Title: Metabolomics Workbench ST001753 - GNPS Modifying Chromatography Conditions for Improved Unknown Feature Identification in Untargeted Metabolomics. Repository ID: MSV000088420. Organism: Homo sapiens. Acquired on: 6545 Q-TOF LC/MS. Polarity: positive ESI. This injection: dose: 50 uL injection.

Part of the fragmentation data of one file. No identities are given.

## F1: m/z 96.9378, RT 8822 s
43.0173		19;
53.0391		24;
53.9389		6;
54.9371		8;
55.9457		100;
56.0495		30;
56.9636		12;
68.9809		16;
69.0337		5

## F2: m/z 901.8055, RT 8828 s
46.0654		5;
81.0694		2;
109.1003		3;
263.2357		2;
340.2932		3;
575.4969		6;
576.5025		7;
578.5258		2;
600.5049		3;
601.5184		40;
602.5209		100;
603.5318		39;
604.5367		60;
605.5425		4;
627.5346		4;
628.5354		10;
866.7684		2;
884.7754		20;
885.7810		3;
901.8015		60

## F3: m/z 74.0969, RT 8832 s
42.0343		2;
44.0501		23;
45.0578		5;
46.0655		100;
74.0964		18

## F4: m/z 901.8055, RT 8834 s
46.0659		5;
81.0701		2;
109.1010		2;
263.2350		4;
265.2532		4;
575.5075		6;
576.5046		9;
577.5108		3;
599.5015		2;
600.5040		3;
601.5182		39;
602.5225		100;
603.5303		33;
604.5374		60;
605.5396		3;
627.5320		5;
628.5336		11;
884.7767		16;
901.8022		54

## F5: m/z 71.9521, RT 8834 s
42.0350		7;
44.0500		86;
44.0742		3;
55.9349		21;
55.9566		24;
56.0487		2;
71.9517		100

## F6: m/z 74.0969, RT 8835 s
44.0500		34;
45.0576		6;
46.0655		100;
74.0967		25

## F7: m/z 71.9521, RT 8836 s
42.0348		8;
43.0528		2;
44.0503		100;
55.9344		12;
55.9578		13;
57.0585		9;
71.9516		57

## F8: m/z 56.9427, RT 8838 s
41.0382		7;
54.9375		6;
56.9423		100

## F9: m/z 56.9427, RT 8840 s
41.0398		17;
42.0329		4;
56.9421		100

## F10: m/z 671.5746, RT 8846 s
46.0662		1;
93.0686		1;
165.1607		1;
179.1755		1;
201.1599		1;
303.2295		17;
304.2333		1;
311.2920		1;
369.3462		1;
637.6160		1;
671.5727		100

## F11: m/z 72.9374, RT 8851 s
41.0384		4;
43.0170		5;
44.0503		11;
45.0340		24;
46.0640		2;
55.9344		84;
72.9368		100

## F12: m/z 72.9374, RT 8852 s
42.0111		2;
44.0503		12;
44.9975		3;
45.0340		8;
55.9347		93;
72.9370		100

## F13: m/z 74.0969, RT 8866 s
44.0501		39;
45.0576		4;
46.0654		100;
74.0962		20

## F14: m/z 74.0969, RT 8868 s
44.0501		30;
45.0575		3;
46.0656		100;
74.0965		21

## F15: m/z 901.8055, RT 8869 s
43.0545		2;
46.0648		3;
81.0698		4;
261.2190		2;
261.2580		3;
263.2361		7;
265.2534		3;
339.2917		3;
575.5009		6;
576.5061		10;
577.5251		3;
578.5223		5;
599.5025		11;
600.5038		20;
601.5180		39;
602.5209		68;
603.5327		47;
604.4854		3;
604.5365		100;
605.5429		9;
606.5478		2;
627.5349		6;
628.5364		18;
629.5380		3;
866.7571		4;
884.7763		34;
885.7781		6;
901.8030		76

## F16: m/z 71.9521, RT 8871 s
42.0331		6;
42.5390		1;
44.0502		41;
45.0528		4;
55.0545		4;
55.9343		10;
55.9563		15;
56.0502		8;
70.0642		3;
71.9519		100

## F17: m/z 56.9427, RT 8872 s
41.0390		5;
56.9424		100

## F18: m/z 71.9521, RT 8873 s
43.0539		4;
44.0500		68;
44.0740		2;
55.9350		7;
55.9565		10;
56.0494		5;
56.0716		2;
71.9516		100

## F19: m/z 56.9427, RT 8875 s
41.0375		3;
42.0325		8;
56.9424		100

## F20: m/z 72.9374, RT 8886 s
41.0382		4;
43.0179		4;
44.0144		2;
44.0492		9;
45.0339		10;
55.9347		66;
56.0495		5;
72.9371		100

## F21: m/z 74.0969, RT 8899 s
44.0502		33;
45.0577		8;
46.0657		100;
74.0966		23

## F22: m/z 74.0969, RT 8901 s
42.0336		2;
44.0501		36;
45.0576		5;
46.0656		100;
74.0968		21

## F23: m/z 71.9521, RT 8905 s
42.0350		10;
44.0500		81;
44.3670		3;
44.3927		3;
55.9343		7;
55.9575		9;
56.0238		2;
57.0582		13;
71.9520		100

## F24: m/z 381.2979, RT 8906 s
89.0589		2;
95.0820		10;
105.0339		8;
117.9575		5;
121.1014		6;
161.0419		8;
177.0880		2;
181.9877		17;
203.0254		5;
220.1746		9;
227.7879		5;
230.8926		5;
231.8842		15;
232.8111		8;
241.8682		4;
246.0292		8;
250.0866		2;
251.1042		5;
270.9455		8;
274.7992		6;
286.9904		2;
304.8834		15;
313.1961		4;
315.7964		6;
335.1302		2;
340.2002		10;
348.8951		10;
381.2970		100

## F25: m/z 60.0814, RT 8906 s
43.0186		11;
44.0500		100;
44.0743		2;
45.0578		27;
60.0804		12

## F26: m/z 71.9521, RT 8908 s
41.0380		6;
42.0330		4;
42.0415		12;
44.0497		100;
45.0322		5;
55.9338		3;
55.9568		20;
57.0580		5;
71.9520		70

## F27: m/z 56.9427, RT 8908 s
55.9346		100;
56.0494		3;
56.9420		22;
56.9650		14;
56.9980		1;
57.0533		8

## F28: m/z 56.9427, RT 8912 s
54.9346		3;
56.9426		100

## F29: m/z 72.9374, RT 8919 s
41.0390		10;
44.0132		4;
45.0341		11;
55.9348		100;
72.9368		73

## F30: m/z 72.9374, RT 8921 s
41.0387		6;
43.0183		1;
43.0552		2;
44.0497		20;
44.9968		3;
45.0333		5;
45.0528		4;
55.9347		46;
71.0633		3;
72.9371		100

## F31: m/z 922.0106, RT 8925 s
921.7310		16;
921.8938		1;
922.0088		100

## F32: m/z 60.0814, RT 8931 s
43.0183		14;
44.0499		100;
45.0575		28;
60.0809		13

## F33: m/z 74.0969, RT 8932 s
44.0499		22;
45.0578		8;
46.0654		100;
74.0965		24

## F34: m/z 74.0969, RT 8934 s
44.0501		31;
45.0574		5;
46.0655		100;
74.0964		21

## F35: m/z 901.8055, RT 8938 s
95.0870		3;
97.1006		4;
109.1000		4;
121.1013		4;
245.2239		3;
261.2159		4;
263.2364		10;
264.2401		4;
289.2517		9;
290.2570		3;
575.4952		4;
577.5165		12;
578.5228		23;
599.5013		27;
600.5056		52;
601.5167		34;
602.5216		56;
603.5334		61;
604.5363		100;
605.5438		18;
606.5516		4;
627.5310		12;
628.5370		31;
629.5352		5;
866.7640		6;
884.7764		41;
885.7783		6;
901.8011		96

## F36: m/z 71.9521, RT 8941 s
42.0348		10;
44.0498		100;
55.0554		4;
55.9346		21;
55.9566		11;
57.0524		2;
71.9519		98

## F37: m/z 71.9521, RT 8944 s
40.1740		2;
42.0334		11;
44.0498		89;
51.9703		2;
55.0545		5;
55.9345		7;
55.9577		9;
71.9519		100

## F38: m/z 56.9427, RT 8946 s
41.0265		11;
41.0396		10;
56.9426		100

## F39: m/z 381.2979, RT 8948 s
57.9343		4;
67.0537		14;
83.0847		15;
99.9873		5;
100.1111		7;
124.0771		10;
135.1137		6;
159.1147		12;
163.9502		4;
230.8873		12;
247.9023		10;
258.8081		5;
262.0894		11;
263.1081		6;
265.1090		5;
274.8030		7;
278.1305		11;
280.8453		7;
286.8198		7;
291.0026		4;
301.2702		8;
302.8657		5;
320.8724		15;
338.1672		7;
339.1997		7;
349.1167		9;
363.2760		5;
381.2986		100

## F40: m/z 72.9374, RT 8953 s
43.0179		7;
44.0136		3;
44.0497		4;
45.0346		26;
55.9347		90;
72.9371		100

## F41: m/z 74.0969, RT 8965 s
44.0499		24;
45.0581		2;
46.0655		100;
74.0965		19

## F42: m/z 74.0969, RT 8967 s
44.0500		38;
45.0583		4;
46.0658		100;
74.0969		21

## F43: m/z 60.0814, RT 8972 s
42.0337		3;
43.0185		7;
44.0499		100;
45.0578		41;
60.0811		22

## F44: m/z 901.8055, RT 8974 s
67.0548		4;
71.0866		8;
81.0710		5;
123.1150		6;
159.1143		4;
164.1492		4;
245.2230		10;
261.2216		7;
262.2215		4;
265.2516		6;
289.2540		13;
339.2864		4;
577.5161		14;
578.5186		29;
599.5050		22;
600.5061		45;
601.5148		43;
602.5219		69;
603.5333		52;
604.5370		54;
605.5449		11;
606.5500		13;
627.5385		5;
628.5352		26;
866.7681		6;
884.7751		31;
885.7792		6;
901.8022		100

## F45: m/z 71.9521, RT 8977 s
42.0337		8;
44.0501		100;
53.0364		3;
55.9345		10;
55.9564		5;
56.0491		7;
57.0565		4;
71.9517		92

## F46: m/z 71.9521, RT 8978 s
44.0501		100;
55.9341		7;
55.9571		5;
71.9516		56

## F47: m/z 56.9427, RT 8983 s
41.0266		6;
42.0108		10;
56.9419		100

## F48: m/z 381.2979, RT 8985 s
43.0172		2;
69.0687		6;
71.0835		4;
73.0390		13;
83.0853		6;
89.0588		2;
99.9865		11;
107.0474		3;
107.0833		10;
115.9586		6;
123.0037		8;
167.1444		6;
168.9343		9;
191.8547		1;
196.0739		2;
206.0432		3;
218.0379		2;
230.0663		1;
237.0008		8;
250.9449		8;
260.7808		4;
274.7903		4;
279.1215		2;
291.0999		4;
311.9756		10;
337.1849		3;
340.1994		4;
381.2980		100

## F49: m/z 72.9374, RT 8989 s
41.0379		2;
43.0192		1;
44.0136		3;
44.0498		8;
44.9962		1;
45.0338		14;
55.9347		53;
72.9367		100

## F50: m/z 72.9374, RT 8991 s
41.0387		4;
43.0179		3;
44.0499		7;
45.0341		14;
46.0666		2;
55.9347		48;
56.0480		2;
58.0407		3;
72.9371		100

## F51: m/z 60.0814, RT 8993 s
43.0175		4;
44.0500		100;
45.0579		18;
60.0813		22
